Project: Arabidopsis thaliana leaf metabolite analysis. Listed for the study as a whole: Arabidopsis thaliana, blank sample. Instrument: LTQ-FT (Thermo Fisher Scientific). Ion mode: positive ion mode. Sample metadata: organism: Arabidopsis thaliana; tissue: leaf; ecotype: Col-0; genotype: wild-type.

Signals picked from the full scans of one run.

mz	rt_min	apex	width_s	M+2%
307.996	24.73	7.1e3	6	-
795.232	24.81	2.0e4	5	-
409.110	24.82	3.0e4	8	-
236.184	24.82	2.5e4	14	-
404.155	24.82	2.3e4	6	-
540.612	24.82	1.7e4	23	-
898.372	24.84	1.1e4	5	-
376.031	24.85	9.0e3	6	-
376.042	24.87	2.0e4	10	-
271.188	24.88	1.6e4	14	-
249.206	24.88	1.6e4	5	-
810.386	24.96	7.3e3	12	-
492.148	25.02	2.8e4	7	-
956.350	25.02	2.5e4	5	-
1078.439	25.02	2.1e4	8	-
236.184	25.04	2.7e4	10	-
487.200	25.04	1.7e4	5	-
1125.632	25.04	9.4e3	16	-
271.188	25.05	1.7e4	33	-
377.041	25.05	1.6e4	17	-
378.028	25.05	8.4e3	5	-
308.113	25.07	2.6e4	9	-
404.155	25.10	3.9e4	7	-
1159.836	25.10	2.4e4	6	-
409.110	25.13	1.7e4	8	-
249.206	25.16	1.9e4	15	-
611.288	25.17	1.2e4	9	-
307.996	25.17	7.7e3	14	-
1159.960	25.19	2.1e4	12	-
1102.647	25.19	1.1e4	14	-
404.228	25.20	3.5e4	9	-
1160.085	25.20	3.2e4	15	-
1159.710	25.20	2.0e4	16	-
235.172	25.23	6.1e3	10	-
1325.523	25.25	3.5e4	10	-
1160.209	25.25	2.1e4	16	-
1325.382	25.28	2.4e4	11	-
378.029	25.28	9.9e3	6	-
1325.667	25.31	2.4e4	16	-
1160.333	25.31	2.2e4	13	-
379.038	25.31	1.7e4	26	-
236.184	25.32	3.2e4	16	-
1325.811	25.32	2.1e4	16	-
611.287	25.36	8.4e3	6	-
1104.707	25.37	9.8e3	10	-
1125.630	25.37	5.5e3	8	-
249.206	25.39	2.1e4	14	-
1101.643	25.39	9.2e3	8	-
311.001	25.40	1.3e4	12	-
540.612	25.42	2.1e4	15	-
810.388	25.42	7.2e3	9	-
1139.651	25.43	1.9e4	19	-
988.307	25.46	1.1e4	10	-
236.184	25.48	2.8e4	12	-
611.160	25.48	2.4e4	8	-
1343.350	25.51	3.7e4	11	-
331.129	25.51	2.3e4	5	-
249.206	25.52	1.6e4	9	-
1344.355	25.55	2.0e4	11	-
611.287	25.55	1.2e4	11	-
376.041	25.57	1.7e4	17	-
609.264	25.66	7.0e3	9	-
376.031	25.67	7.2e3	8	-
540.612	25.74	1.3e4	23	-
1146.754	25.75	1.2e4	12	-
1101.641	25.75	9.5e3	26	-
249.206	25.81	2.3e4	26	-
249.207	25.84	1.2e4	12	-
235.182	25.89	3.2e4	7	-
271.188	25.90	1.6e4	16	-
1104.706	25.93	1.0e4	11	-
610.293	25.95	1.0e4	8	-
236.184	25.96	2.0e4	5	-
235.190	25.96	6.6e3	6	-
311.995	25.99	2.1e4	33	-
953.433	25.99	1.5e4	8	-
609.263	26.04	1.2e4	39	-
309.999	26.07	3.9e4	5	-
309.004	26.09	1.4e4	5	-
810.385	26.09	9.6e3	9	-
611.286	26.12	1.2e4	7	-
236.179	26.15	5.1e3	8	-
331.129	26.18	2.5e4	6	-
249.206	26.18	2.1e4	9	-
309.004	26.18	9.4e3	6	-
811.920	26.19	1.7e4	6	-
540.612	26.21	1.4e4	10	-
1139.652	26.21	1.0e4	4	-
505.181	26.24	1.9e4	10	-
953.482	26.25	3.1e4	9	-
376.031	26.25	7.4e3	16	-
794.568	26.27	2.0e4	5	-
952.881	26.28	1.6e4	5	-
953.682	26.30	2.7e4	8	-
310.000	26.30	1.3e4	10	-
794.903	26.30	1.0e4	8	-
611.287	26.30	1.0e4	7	-
309.993	26.30	6.8e3	9	-
507.161	26.31	1.9e4	6	-
378.029	26.31	8.7e3	15	-
953.081	26.35	3.6e4	6	-
311.995	26.35	2.1e4	11	-
236.184	26.39	2.9e4	16	-
501.061	26.44	3.2e4	9	-
237.069	26.44	1.3e4	4	-
1012.124	26.45	3.0e4	8	-
1049.953	26.45	2.5e4	13	-
899.175	26.45	1.5e4	5	-
558.052	26.47	3.9e4	12	-
479.079	26.47	2.5e4	11	-
974.177	26.47	2.3e4	9	-
311.995	26.47	2.2e4	32	-
421.104	26.47	1.9e4	8	-
377.041	26.48	2.5e4	32	-
1049.450	26.51	2.6e4	14	-
1102.649	26.54	9.4e3	11	-
978.251	26.60	1.7e4	9	-
236.184	26.62	2.6e4	11	-
1125.629	26.62	7.5e3	5	-
810.388	26.62	7.3e3	8	-
249.206	26.66	1.8e4	11	-
956.285	26.66	1.8e4	12	-
507.161	26.68	1.4e4	7	-
956.084	26.69	1.6e4	6	-
381.175	26.71	2.5e4	8	-
1139.652	26.71	1.2e4	8	-
1101.644	26.71	7.5e3	9	-
249.206	26.73	2.6e4	5	-
309.004	26.73	1.1e4	15	-
611.288	26.77	1.2e4	8	-
309.992	26.82	5.5e3	7	-
609.290	26.83	1.6e4	4	-
609.263	26.86	8.9e3	21	-
236.184	26.88	2.7e4	17	-
968.090	26.92	2.5e4	11	-
810.387	26.92	7.9e3	23	-
1118.761	26.92	7.6e3	12	-
806.575	26.94	3.1e4	10	-
236.185	26.95	2.2e4	7	-
1209.358	26.95	2.2e4	6	-
1139.651	26.95	1.8e4	9	-
311.995	26.98	2.3e4	23	-
1120.728	26.98	1.8e4	63	-
968.292	26.98	1.5e4	6	-
537.207	27.00	1.7e4	8	-
249.206	27.01	2.3e4	19	-
540.612	27.09	1.9e4	43	-
433.113	27.12	1.7e4	9	-
596.178	27.12	1.1e4	7	-
617.148	27.15	3.2e4	9	-
271.188	27.15	2.2e4	12	-
1211.308	27.15	1.8e4	4	-
1139.651	27.30	1.4e4	37	-
378.028	27.34	8.5e3	12	-
540.946	27.40	1.5e4	8	-
379.038	27.41	2.0e4	47	-
249.206	27.43	2.7e4	24	-
609.264	27.44	1.2e4	10	-
595.165	27.46	3.6e4	7	-
309.004	27.46	1.1e4	4	-
625.176	27.47	3.6e4	6	-
1140.654	27.50	7.7e3	5	-
741.224	27.52	2.0e4	9	-
236.184	27.53	2.8e4	13	-
970.092	27.53	2.1e4	11	-
1101.644	27.56	7.9e3	7	-
970.292	27.58	2.3e4	9	-
477.187	27.59	2.5e4	5	-
970.491	27.59	2.2e4	13	-
376.031	27.61	7.2e3	5	-
810.386	27.64	9.4e3	20	-
309.004	27.64	8.8e3	21	-
380.036	27.64	6.1e3	6	-
507.161	27.70	2.0e4	8	-
714.187	27.72	2.3e4	12	-
540.612	27.73	1.7e4	19	-
310.000	27.73	1.1e4	6	-
378.039	27.78	1.2e4	12	-
540.244	27.79	2.2e4	9	-
811.919	27.79	1.8e4	24	-
378.028	27.82	8.9e3	15	-
376.031	27.82	8.6e3	8	-
376.042	27.84	1.9e4	15	-
609.296	27.84	1.5e4	8	-
249.206	27.85	2.1e4	7	-
611.287	27.85	1.2e4	5	-
380.032	27.87	3.3e4	30	-
311.995	27.88	2.3e4	36	-
307.997	27.90	8.2e3	7	-
236.184	27.91	2.7e4	8	-
810.387	27.91	9.2e3	9	-
1120.729	27.94	1.2e4	10	-
810.889	27.99	9.6e3	4	-
889.285	28.02	2.4e4	6	-
271.188	28.02	1.5e4	5	-
611.287	28.02	9.7e3	15	-
1066.941	28.05	2.0e4	11	-
880.359	28.05	1.9e4	6	-
1067.141	28.08	2.6e4	9	-
378.028	28.08	8.8e3	12	-
889.452	28.10	2.9e4	5	-
376.032	28.10	8.9e3	13	-
810.387	28.10	7.8e3	5	-
311.995	28.11	1.8e4	5	-
611.160	28.13	1.8e4	6	-
540.946	28.14	1.1e4	9	-
271.188	28.17	1.8e4	20	-
1120.730	28.20	1.6e4	8	-
311.995	28.26	2.6e4	24	-
774.244	28.28	1.7e4	10	-
378.039	28.28	1.6e4	11	-
309.004	28.32	1.2e4	24	-
611.287	28.37	1.1e4	12	-
311.001	28.45	1.1e4	30	-
271.188	28.46	1.5e4	6	-
810.387	28.48	8.3e3	16	-
249.206	28.49	2.7e4	30	-
784.318	28.51	1.2e4	6	-
1139.652	28.57	9.5e3	9	-
540.612	28.60	1.7e4	22	-
609.264	28.66	9.9e3	73	-
953.438	28.68	1.8e4	6	-
611.287	28.71	1.0e4	10	-
249.207	28.74	1.3e4	11	-
347.168	28.77	2.8e4	8	-
311.995	28.80	2.1e4	17	-
342.212	28.81	2.0e4	4	-
271.188	28.86	1.6e4	12	-
236.184	28.92	3.2e4	47	-
376.041	28.93	1.3e4	8	-
810.385	28.95	1.1e4	5	-
1139.651	29.04	1.3e4	29	-
249.206	29.07	2.2e4	21	-
1146.756	29.10	8.1e3	7	-
271.188	29.12	1.6e4	4	-
309.993	29.13	9.9e3	7	-
503.191	29.15	2.1e4	6	-
840.343	29.15	2.0e4	13	-
538.228	29.18	2.4e4	8	-
380.036	29.18	8.3e3	7	-
714.187	29.27	2.4e4	9	-
540.947	29.27	1.6e4	8	-
236.184	29.30	3.1e4	29	-
271.188	29.30	1.9e4	20	-
311.001	29.30	1.5e4	11	-
1123.364	29.36	3.3e4	7	-
545.199	29.36	2.7e4	8	-
376.042	29.36	1.7e4	24	-
601.153	29.37	2.9e4	8	-
235.183	29.40	3.5e4	6	-
249.206	29.50	2.1e4	17	-
236.184	29.51	3.0e4	18	-
512.206	29.51	2.0e4	9	-
1139.652	29.57	1.2e4	25	-
249.206	29.65	2.2e4	8	-
1125.630	29.65	6.6e3	7	-
540.612	29.68	2.3e4	15	-
249.206	29.77	2.0e4	15	-
376.031	29.83	7.8e3	11	-
799.339	29.88	2.5e4	7	-
540.947	29.88	1.6e4	13	-
378.028	29.88	8.0e3	17	-
235.183	29.91	2.8e4	5	-
609.263	29.91	8.9e3	42	-
311.001	29.97	1.3e4	47	-
395.191	29.98	1.8e4	7	-
378.044	30.01	6.8e3	5	-
376.041	30.03	1.8e4	26	-
236.184	30.04	3.1e4	9	-
1139.652	30.06	1.1e4	7	-
310.000	30.09	1.6e4	7	-
1120.727	30.20	1.1e4	11	-
611.287	30.21	1.0e4	6	-
395.191	30.24	3.0e4	9	-
249.206	30.24	2.0e4	12	-
1147.753	30.24	6.4e3	11	-
609.263	30.27	6.4e3	6	-
376.031	30.30	7.7e3	16	-
1139.652	30.32	1.5e4	8	-
811.918	30.35	1.7e4	11	-
309.004	30.36	1.0e4	24	-
374.145	30.39	2.9e4	8	-
1125.629	30.41	7.8e3	6	-
379.039	30.44	2.3e4	13	-
249.206	30.44	2.3e4	14	-
558.052	30.44	2.1e4	9	-
380.032	30.48	3.9e4	162	-
496.105	30.48	1.9e4	6	-
1101.640	30.52	1.4e4	7	-
609.263	30.52	1.3e4	10	-
309.994	30.52	1.0e4	6	-
378.028	30.55	9.0e3	17	-
808.672	30.56	3.0e4	15	-
808.546	30.56	2.7e4	12	-
271.188	30.56	1.5e4	14	-
1077.727	30.58	3.5e4	24	-
249.206	30.58	1.9e4	10	-
378.039	30.59	1.4e4	26	-
1077.558	30.64	3.1e4	4	-
808.796	30.67	3.4e4	27	-
1165.499	30.67	2.9e4	9	-
1078.395	30.67	2.5e4	16	-
517.134	30.68	2.1e4	7	-
953.430	30.70	2.1e4	8	-
923.766	30.71	3.0e4	14	-
1459.293	30.71	2.6e4	6	-
376.042	30.73	2.2e4	16	-
1438.286	30.73	1.9e4	6	-
730.151	30.74	1.7e4	8	-
668.218	30.76	2.8e4	8	-
924.482	30.76	2.3e4	9	-
1120.730	30.76	2.3e4	14	-
311.995	30.79	2.7e4	90	-
609.265	30.80	1.0e4	8	-
236.185	30.80	8.4e3	7	-
236.184	30.82	3.0e4	16	-
271.188	30.89	1.4e4	26	-
377.041	30.91	2.2e4	24	-
1440.373	30.92	1.0e4	8	-
310.000	30.94	1.3e4	13	-
383.112	30.97	1.8e4	12	-
1411.301	30.98	2.9e4	5	-
249.206	30.98	2.3e4	15	-
235.177	30.98	2.3e4	13	-
545.129	30.98	1.7e4	11	-
810.439	30.98	1.1e4	7	-
1149.486	31.00	2.0e4	14	-
379.565	31.01	1.8e4	8	-
409.077	31.03	3.7e4	12	-
1379.276	31.03	3.0e4	5	-
376.030	31.03	9.8e3	11	-
810.888	31.03	9.1e3	8	-
236.184	31.04	3.1e4	5	-
564.143	31.04	1.8e4	12	-
1287.423	31.06	2.8e4	10	-
309.993	31.07	1.1e4	7	-
924.195	31.11	2.7e4	8	-
371.206	31.11	2.3e4	8	-
1124.627	31.14	1.9e4	31	-
1120.728	31.14	1.5e4	28	-
552.207	31.18	3.4e4	8	-
811.920	31.18	2.1e4	18	-
378.039	31.21	1.7e4	11	-
696.189	31.21	9.7e3	5	-
1125.629	31.23	8.7e3	7	-
236.184	31.24	3.7e4	10	-
373.128	31.26	2.6e4	7	-
249.206	31.26	2.2e4	13	-
524.176	31.29	3.6e4	8	-
380.032	31.32	3.6e4	57	-
1438.371	31.32	3.2e4	9	-
680.153	31.32	2.1e4	12	-
271.188	31.32	1.7e4	26	-
545.129	31.38	2.8e4	13	-
540.612	31.39	1.4e4	10	-
236.184	31.41	2.9e4	14	-
609.263	31.41	8.4e3	11	-
1146.758	31.44	1.6e4	7	-
1140.656	31.45	9.6e3	8	-
249.206	31.47	2.1e4	6	-
311.995	31.52	2.7e4	20	-
540.947	31.53	1.6e4	5	-
500.176	31.55	3.9e4	6	-
249.206	31.56	1.5e4	7	-
236.184	31.58	3.1e4	11	-
598.249	31.61	1.4e4	4	-
538.228	31.62	2.1e4	8	-
810.387	31.62	8.3e3	6	-
306.097	31.64	3.2e4	8	-
323.124	31.67	3.5e4	9	-
378.039	31.70	1.7e4	30	-
249.206	31.77	2.5e4	34	-
529.132	31.77	1.8e4	4	-
373.128	31.77	1.7e4	8	-
696.177	31.79	2.4e4	13	-
271.188	31.83	2.0e4	18	-
409.077	31.85	2.0e4	10	-
730.149	31.88	1.0e4	5	-
749.123	31.89	2.3e4	6	-
1165.498	31.89	2.0e4	10	-
545.129	31.89	1.7e4	15	-
1357.293	31.89	1.5e4	5	-
236.184	31.91	3.4e4	4	-
953.438	31.92	2.5e4	9	-
1438.288	31.94	1.0e4	5	-
236.184	31.95	3.0e4	5	-
679.131	31.95	7.4e3	6	-
607.265	32.02	1.1e4	13	-
609.263	32.03	1.3e4	16	-
379.038	32.14	1.9e4	30	-
611.288	32.14	8.9e3	10	-
371.206	32.15	2.3e4	8	-
378.028	32.15	1.1e4	16	-
309.004	32.17	1.4e4	14	-
1120.727	32.18	2.0e4	15	-
810.387	32.18	9.6e3	9	-
1139.651	32.20	1.4e4	45	-
235.183	32.21	3.1e4	5	-
376.041	32.27	1.9e4	29	-
311.001	32.29	1.2e4	9	-
